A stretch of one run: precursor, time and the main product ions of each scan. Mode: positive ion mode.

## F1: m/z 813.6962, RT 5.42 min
124.9996 27
184.0724 999
185.0740 32
811.5918 40

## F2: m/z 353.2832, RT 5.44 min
75.0202 99
85.0480 105
102.8756 96
103.0590 99
129.0801 126
147.0860 114
155.1266 93
183.0475 99
186.7757 96
191.0353 99
199.0021 96
201.1703 102
259.2192 99
285.0105 210
295.2771 96
303.2738 99
313.2949 351
331.3063 999
332.3031 240
336.3272 126
349.3157 132
351.2421 111

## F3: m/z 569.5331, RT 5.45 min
117.0370 30
175.0547 27
202.1251 24
275.8843 25
282.2878 29
283.2632 24
284.2646 24
299.2536 27
300.3125 40
301.3166 31
313.2918 29
314.7401 25
318.2546 31
328.3338 26
333.1805 25
535.4972 39
551.5236 121
552.5253 89
567.4102 39
567.4653 40
567.5771 53
569.5317 999

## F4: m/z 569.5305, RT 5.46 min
142.0967 62
197.1564 56
245.0091 59
251.1978 54
282.2871 67
285.3071 49
310.3145 66
315.1936 59
315.2999 49
334.1777 54
391.3117 54
392.3454 56
401.2972 62
401.9778 56
419.3455 59
507.3288 57
531.4518 99
566.5869 128
567.3977 71
567.4414 74
567.5639 123
569.5286 999

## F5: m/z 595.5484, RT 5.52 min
112.0605 97
227.2124 79
312.3317 99
343.2614 106
344.1981 79
355.1795 73
373.1830 112
391.1961 181
393.1970 104
416.7203 82
543.4802 82
557.4495 82
559.4501 77
559.5206 82
575.4223 75
575.4699 82
577.5486 132
578.5460 112
579.5536 108
593.4097 90
593.4642 112
595.5502 999

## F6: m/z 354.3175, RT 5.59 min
85.1056 112
93.0382 103
95.0146 103
121.0752 186
127.0910 116
129.0718 196
131.0922 96
139.0962 129
147.0850 209
148.0682 106
148.0873 116
193.1449 151
197.1724 100
265.2240 96
295.2504 103
295.2768 199
311.2800 119
313.2958 177
331.2983 999
349.2639 112
352.2600 125
354.3208 928

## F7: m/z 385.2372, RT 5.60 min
162.0758 825
184.0694 804
270.1010 847
307.9544 717
321.8738 608
325.3143 630
325.8094 674
338.3495 977
339.3331 630
343.8087 999
352.7389 413
359.8679 434
382.3149 847
383.3241 391

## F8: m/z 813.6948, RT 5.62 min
184.0724 999
185.0736 68
811.6583 24

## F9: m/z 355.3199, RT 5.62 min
77.0067 222
85.1027 68
93.0339 51
101.0407 60
113.0782 107
128.0514 55
128.0984 70
145.1094 72
155.1740 68
173.1331 55
209.0762 57
231.1398 77
241.1060 68
282.1331 55
295.2750 158
313.2928 371
314.2861 51
331.2995 999
332.3061 175
350.3174 102
351.3131 87
353.3595 53

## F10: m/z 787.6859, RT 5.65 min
184.0465 22
184.0718 999
185.0782 93
219.8948 22
251.0889 22
276.9131 26
370.7759 25
584.2306 20
616.0528 22
679.2175 24
747.0270 26
751.6083 26
784.5886 22
785.5233 24
787.6815 281

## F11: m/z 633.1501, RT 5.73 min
98.9197 23
225.0682 22
246.2280 21
300.0691 25
301.0510 32
335.2184 24
355.0788 55
356.2085 22
357.0683 78
359.0655 40
371.1093 29
372.1536 23
373.1004 120
374.0990 29
375.0695 25
446.1147 35
447.1175 25
465.0029 22
516.2432 24
595.3969 27
631.4697 23
633.1517 999

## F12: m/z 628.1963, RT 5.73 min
207.0311 94
223.0620 305
224.0657 193
225.0603 78
267.0004 196
281.0472 235
285.0106 265
286.0074 79
297.0913 165
299.0578 141
342.0197 85
355.0681 374
356.0714 114
358.0683 87
359.0327 120
360.0249 112
371.1029 999
372.1024 304
373.1023 218
429.0872 174
445.1188 115
446.1293 147

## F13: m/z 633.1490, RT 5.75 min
223.0610 21
227.0587 24
267.0141 21
269.0033 24
289.1178 23
298.0737 18
299.0802 20
344.1263 24
356.0683 40
357.0634 66
358.0660 30
361.0221 19
372.1016 63
373.0956 76
373.3692 27
374.0893 35
448.1043 22
450.3342 24
570.0651 19
631.4544 25
631.4908 27
633.1511 999

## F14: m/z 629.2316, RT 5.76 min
171.1174 43
196.9724 46
207.0313 71
281.0421 42
299.0569 77
302.0499 67
309.1226 44
331.1015 999
332.1095 269
343.1029 292
344.0984 71
355.0640 108
357.0503 43
371.1018 122
372.1039 44
391.3071 49
429.0938 70
429.1779 47
463.4172 94
475.4459 44
583.2554 67
629.2353 420

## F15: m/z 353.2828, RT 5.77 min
75.0300 109
82.9462 89
89.0429 130
95.0149 102
101.0428 102
113.0770 157
121.0652 157
127.0131 85
137.0591 167
143.0894 102
147.0823 184
149.0977 99
167.1766 112
221.1702 164
223.0937 99
279.1582 133
312.3348 112
313.2965 235
315.3126 130
331.3032 651
351.2411 119
353.2777 999

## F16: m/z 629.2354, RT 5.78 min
137.0576 33
215.9262 24
257.0683 23
277.0734 29
297.1173 25
313.0880 41
321.1355 24
331.1001 999
332.1030 37
332.1340 26
333.1049 24
335.1158 27
343.0962 230
344.1049 81
359.0308 30
372.0932 31
446.0237 25
493.3876 24
551.3859 25
572.5151 24
591.3422 24
629.2375 518

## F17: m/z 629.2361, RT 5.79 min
87.0448 34
223.0649 40
277.0597 40
282.2653 26
299.1285 46
306.8302 26
311.2587 30
321.1142 26
331.1009 999
332.1013 195
333.1080 63
343.1017 516
344.1046 86
355.0678 46
372.1020 28
374.2802 36
450.1665 38
478.1223 30
564.3629 35
582.2099 30
616.8265 42
629.2310 298

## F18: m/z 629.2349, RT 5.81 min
149.0407 45
164.0776 63
209.0747 51
211.0227 40
267.0011 48
299.0544 73
299.1159 42
317.0181 72
331.1015 999
332.1064 169
343.0962 193
355.0688 48
370.3155 39
371.1148 70
371.2434 58
510.2422 39
579.4494 40
591.3934 52
593.4395 73
626.4507 52
627.3384 94
629.2383 590

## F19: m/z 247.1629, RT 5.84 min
124.0864 999
125.0902 100
148.0860 59
164.0665 62
189.1096 79
221.1461 52
228.2357 54
247.1635 139

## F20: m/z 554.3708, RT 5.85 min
145.1015 152
209.0937 161
220.0960 85
251.1964 117
255.9360 82
281.1036 104
324.2942 79
350.0920 101
364.0104 120
436.9758 101
485.4398 89
497.3546 85
501.4732 98
509.2771 92
510.7415 161
513.3523 114
517.2816 76
542.4819 130
550.6368 133
551.6335 999
552.2428 123
552.6227 142

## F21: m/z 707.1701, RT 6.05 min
168.0590 17
225.0675 19
226.0370 14
266.9928 18
284.8144 18
286.0104 19
297.0862 14
299.0618 23
300.0412 14
355.0741 26
357.0707 19
372.1015 26
422.7116 15
430.0881 21
431.0511 14
449.1475 21
478.3447 15
498.0811 16
507.2607 14
644.0144 19
705.4542 18
707.1687 999

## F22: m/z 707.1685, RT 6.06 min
136.0493 23
167.0549 22
266.9920 21
279.0452 17
299.0607 18
355.0718 35
357.0508 18
359.0619 36
371.0977 24
372.0973 22
373.1130 37
385.8087 19
387.2128 19
429.0889 18
430.0943 25
431.0772 51
446.1209 36
447.1136 34
449.1163 21
590.0308 19
704.2248 29
707.1689 999

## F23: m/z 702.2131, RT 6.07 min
223.0518 134
224.0620 197
281.0518 300
285.0067 108
297.0782 200
299.0710 168
299.1006 120
341.0233 208
355.0677 671
356.0664 377
359.0276 128
371.0977 999
372.1032 465
373.0996 143
374.0890 108
386.9222 117
429.0851 728
430.0746 197
431.0865 120
445.1191 268
534.1818 106
559.5183 220

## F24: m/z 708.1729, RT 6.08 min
170.0551 84
207.1014 112
256.1105 129
297.8221 94
326.8163 74
335.2219 109
356.0703 76
369.7936 74
370.7443 74
373.8069 86
376.0924 76
413.1758 106
446.7316 86
449.3718 74
458.8173 76
549.4711 76
601.5005 86
609.0449 106
626.6782 81
670.4968 84
705.0590 112
708.1769 999

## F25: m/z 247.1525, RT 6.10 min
124.0878 999
126.0949 74
206.1076 56
230.8869 52

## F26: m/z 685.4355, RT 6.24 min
96.9210 187
199.0234 172
232.9905 172
242.8470 151
320.7964 146
324.7343 146
353.2776 166
353.8892 187
392.8362 151
415.1378 187
432.7023 166
468.7387 182
471.8290 172
493.8686 213
518.4246 156
551.6760 187
556.2857 172
582.9202 161
665.4485 161
682.4453 151
683.3726 177
685.4413 999

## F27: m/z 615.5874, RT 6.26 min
161.0169 112
198.8593 118
267.8819 97
277.1377 97
285.9442 103
319.3336 91
369.9604 88
393.3740 100
400.7293 130
418.6871 106
449.4388 136
477.9825 91
515.4881 88
558.3682 124
559.5068 200
568.2796 106
581.4844 97
596.4352 112
611.9127 142
613.4696 91
613.5746 133
615.5817 999

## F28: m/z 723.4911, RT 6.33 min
439.1990 29
495.2678 66
496.2737 25
551.3212 27
552.3287 22
607.3845 79
607.4314 21
608.3975 41
663.4554 192
664.4722 90
685.4368 999
686.4407 328
687.4377 51

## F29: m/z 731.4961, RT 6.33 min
107.9652 81
156.9966 72
198.8601 75
222.1417 81
251.0849 78
274.9570 94
286.1291 75
324.8167 89
342.7791 97
357.1439 83
361.0201 89
385.9231 115
391.7791 86
525.4025 91
587.4821 118
686.4381 687
687.3865 83
687.4393 999
688.4393 328
689.4567 137
692.9680 83
729.5433 113

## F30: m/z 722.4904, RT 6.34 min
439.2103 22
495.2712 27
551.3272 47
607.3926 169
608.4083 34
663.4568 172
664.4659 99
685.4365 999
686.4415 290

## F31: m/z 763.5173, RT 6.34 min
101.0708 999
102.0764 111
107.9727 121
170.0262 77
175.1328 98
218.9218 75
258.8101 121
264.8565 72
334.8702 77
367.3365 88
404.7426 103
405.8630 90
412.8636 72
469.7280 88
500.3907 83
583.0375 80
597.0420 72
706.9988 77
719.3338 85
760.4208 83
760.5925 70
761.5809 70

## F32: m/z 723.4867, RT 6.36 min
439.1949 40
495.2714 40
496.2600 23
551.3220 42
552.3148 26
607.3890 76
608.3867 31
663.4532 134
664.4628 44
665.4550 33
685.3503 36
685.4358 999
686.4367 348
687.4518 45
703.4390 21

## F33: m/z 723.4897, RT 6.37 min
383.1344 20
495.2589 41
496.2593 25
551.3200 37
552.3362 23
607.3907 85
608.4011 29
609.3914 21
663.4507 194
664.4479 67
685.4368 999
686.4391 337
687.4474 70

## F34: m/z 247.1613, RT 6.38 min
80.9481 55
124.0873 999
125.0901 200
148.0847 189
165.1227 50
181.9776 55
247.1653 42

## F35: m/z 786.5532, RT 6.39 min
122.0976 61
124.0872 305
126.1008 61
184.0728 999
185.0746 134
301.8674 57
315.9276 73
334.8362 61
415.8018 55
448.9815 62
451.0020 64
562.7033 64
587.4026 70
619.5430 79
645.4753 83
663.4722 83
664.4626 107
679.7794 59
782.1674 68
783.1933 465
783.9249 57
784.1711 138

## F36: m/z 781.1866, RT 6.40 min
107.9647 32
124.0849 50
207.0304 71
227.0221 34
266.9988 76
277.1491 38
281.0562 61
301.0555 39
302.7152 41
343.7674 40
355.0697 79
356.0812 41
357.0559 42
371.1102 90
372.1011 120
415.0244 34
432.0880 37
446.1208 48
452.9067 57
652.3893 33
779.5398 41
781.1893 999

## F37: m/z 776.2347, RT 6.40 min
128.1097 241
207.0311 212
223.0636 231
224.0637 276
225.0404 202
281.0486 305
283.9473 221
297.0795 364
299.0625 221
301.0598 207
355.0688 999
356.0732 458
357.0676 413
359.0184 231
371.1000 728
372.0996 394
373.1000 409
429.0909 492
430.1006 276
445.1249 399
446.1115 212
447.1193 271

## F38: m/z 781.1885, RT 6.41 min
281.0477 40
283.0507 34
285.0058 29
291.9842 31
298.0830 46
300.0612 53
326.9834 29
334.2090 32
355.0665 75
356.0784 65
357.0646 91
370.6899 30
371.1081 80
372.1034 99
373.0995 120
446.1176 42
447.1276 72
448.1414 43
504.1224 53
669.0026 32
767.4938 39
781.1901 999

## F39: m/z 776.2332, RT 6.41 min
113.0699 281
116.0851 195
162.9070 195
184.0700 199
208.8732 190
223.0625 757
239.0922 363
281.0513 333
299.0598 454
341.0211 221
355.0612 649
356.0763 467
357.0718 229
359.0272 515
371.0953 999
372.0975 246
373.0863 272
429.0909 852
445.1145 787
446.1220 294
503.1053 264
504.1103 195

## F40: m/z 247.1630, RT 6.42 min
80.9473 37
124.0858 999
125.0901 54
165.1145 116
194.8642 49
206.1390 60
236.8981 51

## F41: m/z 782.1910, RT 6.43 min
115.0846 37
124.0864 64
156.9958 45
184.0741 66
283.0602 41
301.0490 50
356.0638 68
357.0572 62
371.1027 42
373.1066 44
374.1058 37
415.0308 52
445.1134 36
446.1213 42
499.1572 38
505.0807 57
606.5900 37
633.4463 38
734.4707 37
778.4077 41
780.4730 58
782.1869 999

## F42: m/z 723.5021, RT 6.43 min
496.2744 20
551.3329 74
552.3247 46
607.3911 65
608.3970 33
663.4514 205
664.4584 55
665.4640 21
685.4362 999
686.4420 345
687.4442 47
703.4286 21

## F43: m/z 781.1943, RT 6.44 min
124.0888 53
225.0637 37
241.0928 38
300.0604 44
355.0779 70
371.1007 91
373.0966 59
375.0951 71
387.9318 46
447.1093 52
449.1222 38
460.9486 44
480.3790 38
606.4999 44
610.9471 40
611.8840 46
632.8430 38
663.4484 90
665.3649 41
727.0767 67
767.7198 40
781.1865 999

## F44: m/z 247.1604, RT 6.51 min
80.9477 120
107.9644 57
123.0961 54
123.1500 41
123.8610 36
124.0856 999
125.0919 46
162.9083 52
166.1079 35
189.1080 69
190.1208 102
206.1435 87
207.1471 41
237.8890 41

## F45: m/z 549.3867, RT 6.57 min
80.9483 321
107.9656 201
141.0596 169
179.9661 132
184.8841 165
190.8967 132
219.2075 128
242.9869 128
270.9334 140
282.8923 124
311.2889 120
318.9864 120
335.9163 132
337.1019 165
345.2021 128
382.7729 173
387.7794 128
446.7132 132
547.3995 165
547.4343 148
547.4956 128
549.3856 999

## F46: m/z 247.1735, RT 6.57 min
107.9691 74
116.9450 45
124.0647 82
124.0865 999
148.0850 111
165.1076 43
207.1339 43

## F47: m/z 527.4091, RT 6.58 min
80.9484 111
105.0302 94
173.1367 101
190.9015 342
196.8635 98
200.9509 107
225.8786 98
226.9597 107
284.8148 111
301.2487 111
338.1145 94
356.8742 114
366.2615 104
378.9564 101
385.0598 117
394.8050 117
415.2160 104
441.3238 104
486.9348 104
508.4192 166
525.4625 111
527.4080 999

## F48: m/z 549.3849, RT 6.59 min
80.9486 302
82.9453 270
108.0543 364
185.9028 281
213.0206 552
250.9525 270
259.9773 281
298.3482 999
311.3036 614
322.7634 281
324.7415 364
329.9047 281
329.9551 302
333.8765 281
348.1515 385
365.2113 448
367.1709 312
443.8063 354
503.2986 312
506.4095 395
546.4047 333
549.3873 749

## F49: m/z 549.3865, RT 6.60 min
80.9487 999
172.1201 348
175.0270 348
192.0023 288
206.9740 363
208.8709 409
212.9233 484
264.8447 318
266.8445 530
298.3365 893
313.9446 454
325.8348 545
341.1981 500
444.1085 394
481.0632 515
505.2700 379
505.4961 545
506.0931 424
510.9621 303
546.5319 303
547.3759 394
549.3937 802

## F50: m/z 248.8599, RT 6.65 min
80.9488 220
107.9577 55
124.0859 999
125.0868 149
148.0864 110
165.1114 44
167.1114 83
207.1383 59
211.9418 77
224.8631 61
229.2384 70
230.1412 66
247.1288 61
247.1669 110

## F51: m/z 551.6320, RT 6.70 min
191.9142 109
195.0468 106
196.0083 89
216.9259 99
223.1407 82
224.8652 99
248.7240 115
270.8044 86
270.8503 79
298.3497 139
299.9268 132
381.2837 109
390.8147 92
439.1674 106
444.8702 92
472.3581 122
494.7398 92
506.2515 79
511.3892 96
549.2701 119
550.0660 89
551.6337 999

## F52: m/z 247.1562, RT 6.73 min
80.9480 170
124.0867 999
125.0908 55
125.8601 28
148.0862 91
165.1089 43
181.9677 55
240.8673 43

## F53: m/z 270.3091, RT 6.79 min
140.9056 999
191.9972 551
234.9762 999

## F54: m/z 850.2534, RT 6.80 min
148.0971 152
207.0307 224
266.9985 175
281.0490 143
297.0806 263
341.0080 253
344.9131 169
355.0688 999
356.0693 376
359.0245 140
360.0347 159
371.1014 655
372.1007 256
429.1046 221
430.0909 285
431.0915 272
445.1248 315
447.1275 198
449.1129 149
503.0996 172
816.2304 149
850.2528 195

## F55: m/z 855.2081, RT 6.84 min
82.9476 64
184.0702 57
214.9872 62
256.8174 65
266.8544 74
296.0934 62
304.0201 65
317.8166 62
323.9779 72
371.1001 164
372.1093 60
383.8711 60
431.0550 60
444.7310 53
445.1292 87
445.7239 57
541.3101 53
579.7999 60
686.8470 57
706.9937 69
853.5691 71
855.2065 999

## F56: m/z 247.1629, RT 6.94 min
80.9497 142
124.0875 999
125.0868 80
129.9448 69
148.0873 48
165.9546 36
206.1345 48
218.1203 43
234.8603 42

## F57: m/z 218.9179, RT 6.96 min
80.9474 856
82.9459 999
90.9769 195
109.1020 51
123.9714 79
132.9875 133
133.9686 54
135.9244 184
136.0531 89
150.0559 92
150.9319 108
153.9373 108
162.0962 133
162.9950 179
163.0918 76
176.9538 57
182.9653 73
184.8912 114
184.9753 76
188.0938 76
194.9731 108
217.0992 211

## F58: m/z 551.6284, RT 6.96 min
109.1019 77
112.0740 63
138.9078 54
198.8684 67
208.8944 65
238.0779 57
240.9728 77
271.8328 52
284.7812 61
292.9554 63
298.3470 115
299.1197 50
324.1222 56
339.0357 48
381.0818 80
381.3446 75
435.7754 65
507.5934 73
510.2794 52
512.9846 50
549.3732 75
551.6360 999

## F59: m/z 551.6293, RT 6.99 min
80.9488 124
158.9615 65
196.0923 126
198.8636 106
206.8477 56
218.9198 74
225.8867 86
240.9704 72
268.8527 61
283.9619 68
286.9238 68
298.3484 146
361.2451 122
367.1425 68
381.0976 115
383.1729 68
431.0804 79
478.9483 88
483.4146 68
549.3688 83
549.9740 81
551.6310 999

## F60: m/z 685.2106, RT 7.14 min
147.0530 464
208.8885 520
233.9222 534
240.0972 633
250.9694 478
252.1959 549
263.0462 534
284.9152 774
315.9338 422
341.0122 436
344.0044 464
359.0253 928
419.0004 436
429.0841 999
520.9370 520
561.9356 478
569.3769 478
617.2092 464
618.9809 478
629.0365 450
642.9633 549
681.3807 450

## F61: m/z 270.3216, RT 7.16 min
82.9471 561
124.0932 508
135.0043 631
140.0710 648
158.8897 333
186.2276 999
187.9837 543
254.2489 789

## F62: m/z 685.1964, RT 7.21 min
90.9788 344
102.0743 369
213.9822 319
216.9237 999
223.0695 403
225.0434 520
250.0756 311
266.9592 411
288.9541 319
341.0140 378
355.0662 319
356.0683 319
357.0607 520
417.9659 319
429.0775 596
430.0941 378
432.0767 428
467.0291 311
470.6959 344
489.0341 319
571.8424 327
641.0219 361

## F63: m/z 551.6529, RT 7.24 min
80.9489 433
158.0325 366
206.8916 782
224.8844 483
244.8511 633
254.8224 533
274.8263 400
298.3439 999
299.3469 350
318.9948 549
344.7922 500
349.1853 400
350.8352 366
353.8998 400
438.1900 416
441.8148 366
480.3000 416
495.4185 400
497.1733 366
507.7378 566
513.4097 500
548.5302 683

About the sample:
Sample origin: Homo sapiens
Instrument: maXis
Study: DrugMetabolism
